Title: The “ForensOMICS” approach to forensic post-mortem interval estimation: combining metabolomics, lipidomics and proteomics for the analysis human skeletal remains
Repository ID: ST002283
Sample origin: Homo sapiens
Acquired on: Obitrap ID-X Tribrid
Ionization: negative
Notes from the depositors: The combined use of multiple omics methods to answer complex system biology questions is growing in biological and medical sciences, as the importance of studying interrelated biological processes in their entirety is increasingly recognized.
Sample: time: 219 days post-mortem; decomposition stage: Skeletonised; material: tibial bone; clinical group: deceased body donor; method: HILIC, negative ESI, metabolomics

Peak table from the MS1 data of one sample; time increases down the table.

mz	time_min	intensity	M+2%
769.411	2.40	4.9e4	-
1038.566	2.40	4.7e4	-
815.401	2.40	4.6e4	-
750.123	2.40	4.4e4	-
419.336	2.40	4.3e4	-
603.406	2.40	3.9e4	-
479.370	2.40	3.5e4	-
492.316	2.40	3.3e4	-
723.105	2.40	3.2e4	-
457.315	2.40	3.0e4	-
451.341	2.41	4.8e4	-
394.331	2.41	4.7e4	-
511.308	2.41	4.2e4	-
740.435	2.41	3.3e4	-
435.346	2.41	2.9e4	-
497.419	2.41	2.9e4	-
522.326	2.42	6.3e4	-
657.136	2.42	5.9e4	46
506.331	2.42	5.1e4	-
613.393	2.42	4.6e4	-
593.451	2.42	4.2e4	-
489.320	2.43	3.9e4	-
847.110	2.43	3.3e4	-
443.347	2.43	2.9e4	-
379.320	2.43	2.8e4	-
566.344	2.44	7.5e4	-
591.461	2.44	7.4e4	-
517.298	2.44	5.1e4	-
687.412	2.44	3.6e4	-
774.375	2.44	2.7e4	-
608.440	2.45	4.1e4	-
727.387	2.45	3.3e4	-
750.480	2.45	2.9e4	-
451.308	2.46	7.3e4	-
452.276	2.46	6.9e4	-
463.287	2.46	6.3e4	-
671.382	2.46	5.1e4	-
523.434	2.46	4.4e4	-
1039.068	2.46	4.1e4	-
594.479	2.46	4.0e4	-
581.422	2.46	4.0e4	-
574.453	2.46	3.4e4	-
576.428	2.47	1.1e5	-
479.328	2.47	8.2e4	-
411.346	2.47	7.5e4	-
478.292	2.47	6.1e4	-
763.443	2.47	5.0e4	-
635.506	2.47	4.7e4	-
639.410	2.48	1.2e5	-
779.551	2.48	5.0e4	-
549.235	2.48	4.9e4	-
519.171	2.48	4.9e4	-
422.326	2.48	4.6e4	-
701.283	2.48	4.3e4	-
519.367	2.48	3.4e4	-
423.346	2.48	3.0e4	-
605.334	2.48	2.9e4	-
749.591	2.48	2.8e4	-
573.450	2.49	7.9e4	-
445.330	2.49	3.3e4	-
581.451	2.50	5.1e4	-
701.162	2.50	4.8e4	-
467.318	2.50	3.9e4	-
485.346	2.50	2.8e4	-
355.320	2.51	1.2e5	-
487.344	2.51	7.8e4	-
465.301	2.51	6.5e4	-
461.325	2.51	4.4e4	-
353.141	2.51	3.3e4	-
635.378	2.51	3.1e4	-
503.409	2.52	7.9e4	-
551.465	2.52	4.1e4	-
665.446	2.52	4.0e4	-
637.393	2.52	3.4e4	-
688.447	2.52	3.3e4	-
415.320	2.52	2.9e4	-
493.068	2.53	1.5e5	-
553.034	2.53	4.6e4	-
1010.553	2.53	3.8e4	-
775.385	2.53	2.8e4	-
530.368	2.54	6.9e4	-
406.014	2.54	6.1e4	-
408.010	2.54	4.1e4	-
484.360	2.54	2.9e4	-
559.344	2.55	1.2e5	-
583.437	2.55	3.7e4	-
579.224	2.55	3.5e4	-
422.111	2.55	2.7e4	-
505.424	2.56	1.5e5	-
547.401	2.56	4.5e4	-
595.492	2.56	3.9e4	-
504.412	2.56	3.1e4	-
609.453	2.57	9.7e4	-
475.287	2.57	7.1e4	-
1010.052	2.57	3.7e4	-
471.346	2.57	3.7e4	-
567.436	2.57	2.9e4	-
615.409	2.58	8.2e4	-
663.165	2.58	6.0e4	44
379.156	2.58	4.5e4	-
566.178	2.58	4.5e4	-
684.338	2.58	4.1e4	-
624.436	2.58	4.0e4	-
617.174	2.58	3.0e4	-
401.229	2.59	9.2e4	-
374.210	2.59	7.1e4	38
499.362	2.59	6.1e4	-
506.289	2.59	5.6e4	-
521.081	2.59	4.3e4	-
761.147	2.59	3.6e4	49
382.331	2.59	3.5e4	-
580.359	2.59	3.4e4	-
627.144	2.59	3.0e4	-
703.354	2.59	2.8e4	-
372.274	2.60	4.1e4	-
598.128	2.60	4.0e4	-
381.335	2.60	2.9e4	-
764.576	2.60	2.8e4	-
384.239	2.61	4.4e4	-
498.216	2.61	3.5e4	-
526.350	2.61	3.3e4	-
571.109	2.62	1.4e5	51
648.391	2.62	7.7e4	-
491.339	2.62	6.6e4	-
353.182	2.62	5.2e4	-
602.443	2.62	5.0e4	-
560.347	2.62	4.9e4	-
773.375	2.62	4.5e4	-
477.122	2.62	4.5e4	79
525.377	2.62	4.2e4	-
549.450	2.62	4.0e4	-
762.477	2.62	3.6e4	-
769.494	2.62	3.6e4	-
446.261	2.62	3.5e4	-
553.256	2.62	3.4e4	-
593.451	2.62	3.4e4	-
748.144	2.62	3.2e4	-
757.450	2.62	3.0e4	-
452.226	2.62	2.9e4	-
501.145	2.62	2.9e4	-
563.285	2.63	1.1e5	-
419.351	2.63	8.9e4	-
795.614	2.63	5.6e4	-
531.328	2.63	4.9e4	-
475.361	2.63	3.3e4	-
663.408	2.63	3.1e4	-
447.345	2.63	3.0e4	-
580.275	2.64	4.1e4	-
485.067	2.64	3.9e4	-
512.311	2.65	6.0e4	-
433.330	2.65	5.4e4	-
362.289	2.65	3.3e4	-
488.321	2.65	2.8e4	-
503.375	2.66	9.5e4	-
653.447	2.66	5.7e4	-
677.261	2.66	4.4e4	-
953.686	2.66	3.7e4	-
643.421	2.67	5.0e4	-
369.335	2.67	3.2e4	-
731.154	2.69	4.8e4	68
610.456	2.69	3.8e4	-
655.454	2.69	3.2e4	-
808.153	2.70	5.8e4	39
499.399	2.70	3.0e4	-
1046.577	2.70	2.8e4	-
734.485	2.71	6.3e4	-
979.551	2.71	3.4e4	-
459.309	2.71	3.3e4	-
445.219	2.71	3.0e4	-
921.129	2.71	2.9e4	66
824.143	2.71	2.9e4	-
473.325	2.71	2.8e4	-
642.429	2.71	1.1e5	-
663.456	2.71	3.9e4	-
577.372	2.71	3.8e4	-
697.407	2.71	3.6e4	-
1067.012	2.71	2.7e4	-
807.152	2.72	8.8e4	-
697.487	2.72	3.9e4	-
783.509	2.72	3.2e4	-
1045.074	2.73	8.5e4	-
448.318	2.73	8.1e4	-
572.324	2.73	6.6e4	-
573.378	2.73	3.1e4	-
987.553	2.74	3.0e4	-
477.302	2.75	1.2e5	-
1010.052	2.75	1.1e5	-
531.367	2.75	1.0e5	-
547.435	2.75	6.2e4	-
491.228	2.75	3.8e4	-
735.449	2.75	3.7e4	-
657.434	2.76	1.2e5	-
781.439	2.76	5.4e4	-
579.472	2.76	3.3e4	-
586.399	2.76	3.3e4	-
403.321	2.78	1.1e5	-
521.081	2.78	7.9e4	-
459.349	2.78	6.0e4	-
988.986	2.78	4.2e4	-
522.081	2.79	4.5e4	-
523.079	2.79	3.2e4	-
723.525	2.79	3.1e4	-
987.050	2.79	3.0e4	-
497.325	2.80	1.2e5	-
439.377	2.80	1.0e5	-
568.359	2.80	9.3e4	-
643.440	2.80	7.5e4	-
536.197	2.80	7.4e4	-
989.549	2.80	7.3e4	-
533.290	2.80	6.3e4	-
523.308	2.80	6.1e4	-
519.307	2.80	5.9e4	-
501.356	2.80	5.9e4	-
519.369	2.80	5.7e4	-
779.550	2.80	5.1e4	-
669.433	2.80	4.8e4	-
859.533	2.80	4.6e4	-
805.567	2.80	4.4e4	-
559.305	2.80	4.2e4	-
409.289	2.80	4.0e4	-
374.289	2.80	3.5e4	-
588.835	2.80	3.5e4	-
529.424	2.80	3.4e4	-
502.360	2.80	3.4e4	-
659.431	2.80	3.3e4	-
713.473	2.80	3.1e4	-
994.594	2.80	3.0e4	-
468.301	2.80	2.9e4	-
639.443	2.80	2.9e4	-
983.558	2.80	2.8e4	-
393.335	2.80	2.8e4	-
679.462	2.81	1.4e5	-
491.318	2.81	1.3e5	-
483.326	2.81	1.1e5	-
380.270	2.81	1.1e5	-
526.865	2.81	9.4e4	-
455.351	2.81	9.3e4	-
561.377	2.81	9.3e4	-
439.352	2.81	7.1e4	-
523.338	2.81	7.0e4	-
438.287	2.81	6.5e4	-
606.322	2.81	6.3e4	-
773.484	2.81	6.3e4	-
805.620	2.81	6.3e4	-
381.335	2.81	6.2e4	-
1111.001	2.81	5.4e4	-
676.390	2.81	5.3e4	-
677.508	2.81	5.3e4	-
636.370	2.81	5.0e4	-
591.325	2.81	5.0e4	-
613.488	2.81	4.7e4	-
572.341	2.81	4.6e4	-
655.441	2.81	4.0e4	-
431.190	2.81	3.6e4	-
379.320	2.81	3.2e4	-
614.391	2.81	3.1e4	-
995.539	2.81	3.0e4	-
503.336	2.81	2.8e4	-
1005.566	2.82	1.1e5	-
405.302	2.82	9.5e4	-
564.264	2.82	9.5e4	-
673.396	2.82	9.0e4	-
783.593	2.82	8.6e4	-
596.498	2.82	8.0e4	-
411.268	2.82	7.9e4	-
640.402	2.82	7.4e4	-
600.373	2.82	7.1e4	-
371.315	2.82	6.3e4	-
797.575	2.82	6.1e4	-
469.127	2.82	6.0e4	-
374.130	2.82	5.4e4	-
581.451	2.82	5.1e4	-
561.302	2.82	4.9e4	-
494.150	2.82	4.7e4	-
353.304	2.82	4.6e4	-
467.408	2.82	4.6e4	-
400.094	2.82	4.2e4	-
463.325	2.82	3.9e4	-
505.334	2.82	3.7e4	-
423.143	2.82	3.5e4	-
705.370	2.82	3.2e4	-
405.335	2.82	3.0e4	-
629.421	2.82	3.0e4	-
453.924	2.82	2.8e4	-
439.282	2.83	1.3e5	-
683.449	2.83	1.3e5	38
587.505	2.83	1.2e5	-
511.174	2.83	1.1e5	-
691.534	2.83	9.4e4	24
461.361	2.83	8.1e4	-
684.422	2.83	7.1e4	-
440.283	2.83	7.1e4	-
763.573	2.83	7.0e4	-
607.383	2.83	6.9e4	-
511.471	2.83	6.6e4	-
369.084	2.83	6.2e4	-
625.448	2.83	4.9e4	-
480.308	2.83	4.2e4	-
377.300	2.83	4.0e4	-
498.329	2.83	3.9e4	-
901.710	2.83	3.8e4	-
477.393	2.83	3.8e4	-
551.357	2.83	3.8e4	-
586.324	2.83	3.7e4	-
402.263	2.83	3.6e4	-
464.834	2.83	3.6e4	-
979.552	2.83	3.6e4	-
406.269	2.83	3.5e4	-
474.156	2.83	3.4e4	-
589.495	2.83	3.0e4	-
527.303	2.84	1.6e5	-
730.436	2.84	1.5e5	28
573.450	2.84	1.3e5	-
390.890	2.84	1.2e5	-
648.368	2.84	1.0e5	-
420.321	2.84	9.3e4	-
683.420	2.84	7.4e4	-
775.180	2.84	6.3e4	-
594.852	2.84	5.7e4	-
463.377	2.84	5.7e4	-
989.047	2.84	5.6e4	-
477.156	2.84	5.1e4	-
397.087	2.84	4.9e4	-
373.043	2.84	4.5e4	-
996.544	2.84	4.4e4	-
353.162	2.84	4.3e4	-
607.323	2.84	4.3e4	-
580.528	2.84	4.2e4	-
644.381	2.84	4.2e4	-
441.279	2.84	4.0e4	-
806.622	2.84	3.9e4	-
477.322	2.84	3.9e4	-
608.319	2.84	3.6e4	-
484.328	2.84	3.5e4	-
471.379	2.84	3.4e4	-
765.535	2.84	3.4e4	-
605.474	2.84	3.1e4	-
436.308	2.84	3.1e4	-
848.475	2.84	3.0e4	-
532.822	2.84	2.9e4	-
457.367	2.84	2.9e4	-
627.366	2.84	2.8e4	-
780.560	2.84	2.8e4	-
1004.044	2.84	2.8e4	-
635.473	2.84	2.7e4	-
458.877	2.85	1.1e5	-
675.387	2.85	1.0e5	-
479.409	2.85	5.8e4	-
422.111	2.85	5.6e4	-
560.485	2.85	4.5e4	-
366.086	2.85	4.1e4	-
595.256	2.85	3.9e4	-
362.939	2.85	3.8e4	-
536.349	2.85	3.7e4	-
461.325	2.85	3.5e4	-
807.582	2.85	3.4e4	-
774.485	2.85	3.4e4	-
537.487	2.85	3.0e4	-
430.926	2.85	2.7e4	-
453.393	2.86	1.6e5	-
613.521	2.87	1.5e5	-
382.174	2.87	1.2e5	-
772.483	2.87	6.6e4	-
847.470	2.87	4.3e4	-
1023.565	2.87	3.8e4	-
777.179	2.87	3.7e4	-
776.181	2.87	3.5e4	-
578.513	2.87	3.3e4	-
489.320	2.88	1.0e5	-
481.424	2.88	7.0e4	-
638.385	2.88	5.0e4	-
727.607	2.88	5.0e4	-
1104.969	2.88	4.5e4	-
434.325	2.88	3.7e4	-
559.482	2.89	1.1e5	-
499.341	2.89	9.9e4	-
494.358	2.89	9.4e4	-
653.461	2.89	7.5e4	-
1131.580	2.89	6.4e4	49
688.389	2.89	6.1e4	-
908.514	2.89	6.0e4	-
785.608	2.89	5.9e4	-
521.324	2.89	5.6e4	-
1158.599	2.89	4.9e4	-
625.259	2.89	4.6e4	-
452.309	2.89	3.6e4	-
495.151	2.89	3.4e4	-
634.343	2.89	3.3e4	-
475.325	2.89	3.2e4	-
536.278	2.89	3.2e4	-
546.310	2.89	2.9e4	-
617.426	2.89	2.9e4	-
620.454	2.89	2.7e4	-
604.459	2.90	7.5e4	-
797.525	2.90	5.9e4	-
617.476	2.90	5.0e4	-
686.426	2.90	4.3e4	-
877.659	2.90	3.7e4	-
599.326	2.90	3.5e4	-
669.492	2.90	3.4e4	-
